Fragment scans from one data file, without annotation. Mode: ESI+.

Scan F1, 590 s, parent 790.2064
MAJOR, over 50%: m/z 184.073
MODERATE, 15 to 50%: m/z 185.076
MINOR, up to 15%: m/z 186.077

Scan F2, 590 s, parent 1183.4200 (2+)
MAJOR, over 50%: m/z 184.073
MODERATE, 15 to 50%: m/z 1578.221 1577.239 789.614 788.610
MINOR, up to 15%: m/z 2089.065 1848.723 1339.076 1249.821 1027.067 823.518 790.621 690.621 185.076

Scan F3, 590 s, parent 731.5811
MAJOR, over 50%: m/z 590.558
MODERATE, 15 to 50%: m/z 630.762 397.392 343.060 301.788 184.074 83.085
MINOR, up to 15%: m/z 192.208 153.034 137.160

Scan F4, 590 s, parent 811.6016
MAJOR, over 50%: m/z 184.073
MINOR, up to 15%: m/z 752.526 628.533 146.981 86.096

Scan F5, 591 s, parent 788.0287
MAJOR, over 50%: m/z 184.073

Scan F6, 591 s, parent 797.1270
MAJOR, over 50%: m/z 184.073
MINOR, up to 15%: m/z 788.614 656.568

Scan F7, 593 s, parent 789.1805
MAJOR, over 50%: m/z 184.073
MINOR, up to 15%: m/z 185.076

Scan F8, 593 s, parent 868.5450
MAJOR, over 50%: m/z 629.549
MODERATE, 15 to 50%: m/z 341.303
MINOR, up to 15%: m/z 536.530 467.669 285.968 252.297 226.801 209.822 166.134

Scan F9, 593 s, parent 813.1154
MAJOR, over 50%: m/z 184.073
MINOR, up to 15%: m/z 725.588 329.791 321.073 195.207 185.076 146.982

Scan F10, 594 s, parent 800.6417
MAJOR, over 50%: m/z 184.073
MODERATE, 15 to 50%: m/z 185.076
MINOR, up to 15%: m/z 789.625 565.100 510.384 359.222 313.905 303.302 294.024 186.079 184.049 146.981 86.096

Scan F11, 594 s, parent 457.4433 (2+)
MAJOR, over 50%: m/z 457.444 341.351
MODERATE, 15 to 50%: m/z 360.289 314.794 314.294 268.298
MINOR, up to 15%: m/z 472.653 381.684 202.438 130.395 117.070 116.058

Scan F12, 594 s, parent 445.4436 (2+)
MAJOR, over 50%: m/z 445.442
MODERATE, 15 to 50%: m/z 341.352 336.289 268.299
MINOR, up to 15%: m/z 839.325 829.314 531.420 436.434 314.332 296.808 186.638 149.247 93.718 66.871

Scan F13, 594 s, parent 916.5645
MAJOR, over 50%: m/z 633.579
MODERATE, 15 to 50%: m/z 775.886 740.440 509.574
MINOR, up to 15%: m/z 639.519 265.314 77.095 74.090 71.905

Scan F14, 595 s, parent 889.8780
MAJOR, over 50%: m/z 879.353 852.434 781.417 603.580 386.459 341.350 160.909 108.121

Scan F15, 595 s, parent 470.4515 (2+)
MAJOR, over 50%: m/z 470.449 341.351 268.299
MODERATE, 15 to 50%: m/z 567.167 387.689 146.352 91.296 91.291 82.036 75.125 72.405

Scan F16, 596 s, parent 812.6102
MAJOR, over 50%: m/z 184.073
MINOR, up to 15%: m/z 812.602 185.076 146.982

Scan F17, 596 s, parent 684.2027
MAJOR, over 50%: m/z 429.087 359.026 355.069
MODERATE, 15 to 50%: m/z 671.484 564.375 500.283 345.996 344.125 310.062 239.094 185.158 114.155

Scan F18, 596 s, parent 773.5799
MAJOR, over 50%: m/z 184.073
MODERATE, 15 to 50%: m/z 632.562 185.076
MINOR, up to 15%: m/z 310.179 126.105

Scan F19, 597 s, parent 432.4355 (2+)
MAJOR, over 50%: m/z 432.434
MODERATE, 15 to 50%: m/z 860.500 341.351 310.275
MINOR, up to 15%: m/z 385.322 296.810 121.158 109.118 103.826 97.883 91.296 91.291 83.304 73.502

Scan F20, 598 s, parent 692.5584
MAJOR, over 50%: m/z 577.516 551.535
MODERATE, 15 to 50%: m/z 641.890 157.380 91.294 90.300 57.641
MINOR, up to 15%: m/z 56.820

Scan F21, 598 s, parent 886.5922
MAJOR, over 50%: m/z 184.073
MODERATE, 15 to 50%: m/z 788.604 771.996 564.811 504.053 126.925
MINOR, up to 15%: m/z 299.319

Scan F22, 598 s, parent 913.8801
MAJOR, over 50%: m/z 516.247 375.947 341.351
MODERATE, 15 to 50%: m/z 691.980 554.808 422.334 250.897 245.256 237.283 172.922 85.004

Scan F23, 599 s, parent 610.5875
MAJOR, over 50%: m/z 575.501 339.288 311.257
MODERATE, 15 to 50%: m/z 548.539 313.271 264.267 120.966
MINOR, up to 15%: m/z 337.272 296.729 282.279 245.994 218.942 95.085 66.018

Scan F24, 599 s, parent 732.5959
MAJOR, over 50%: m/z 313.273
MODERATE, 15 to 50%: m/z 184.073
MINOR, up to 15%: m/z 671.912 531.858 485.457 475.322 370.719 136.068 125.164 115.113 71.085 57.070

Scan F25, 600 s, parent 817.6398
MAJOR, over 50%: m/z 184.073
MODERATE, 15 to 50%: m/z 186.077 185.077
MINOR, up to 15%: m/z 800.251 715.322 223.217 69.070

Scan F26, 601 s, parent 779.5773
MAJOR, over 50%: m/z 184.073
MODERATE, 15 to 50%: m/z 388.291 387.287 186.077 185.076
MINOR, up to 15%: m/z 638.544 603.577 491.998 393.291 369.803 299.892 279.220 120.105 62.090

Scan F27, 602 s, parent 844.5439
MAJOR, over 50%: m/z 659.594 605.548
MINOR, up to 15%: m/z 406.331 393.335 341.305 267.268 123.117 109.101 95.085 81.070

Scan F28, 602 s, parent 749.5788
MAJOR, over 50%: m/z 184.073
MODERATE, 15 to 50%: m/z 608.558
MINOR, up to 15%: m/z 607.550 606.552 185.076

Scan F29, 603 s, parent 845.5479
MAJOR, over 50%: m/z 660.599 606.551
MINOR, up to 15%: m/z 659.595 605.546 602.160 468.944 95.085

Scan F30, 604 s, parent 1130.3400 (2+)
MAJOR, over 50%: m/z 768.547 605.551
MODERATE, 15 to 50%: m/z 2128.266 2125.261 1908.963 769.558 673.258 606.555 328.424 316.853 296.304 256.475 254.879 242.122

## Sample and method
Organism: Homo sapiens
MS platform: Thermo Q Exactive Orbitrap
Extract: butanol-methanol 1:1
Material: prostate cancer cells
Strain: CWR22res
Genotype: empty vector control
This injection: condition: CWR22res_EV; chromatography: Reversed phase; Acquity CSH C18 (100 x 2.1mm, 1.7um)
Dataset: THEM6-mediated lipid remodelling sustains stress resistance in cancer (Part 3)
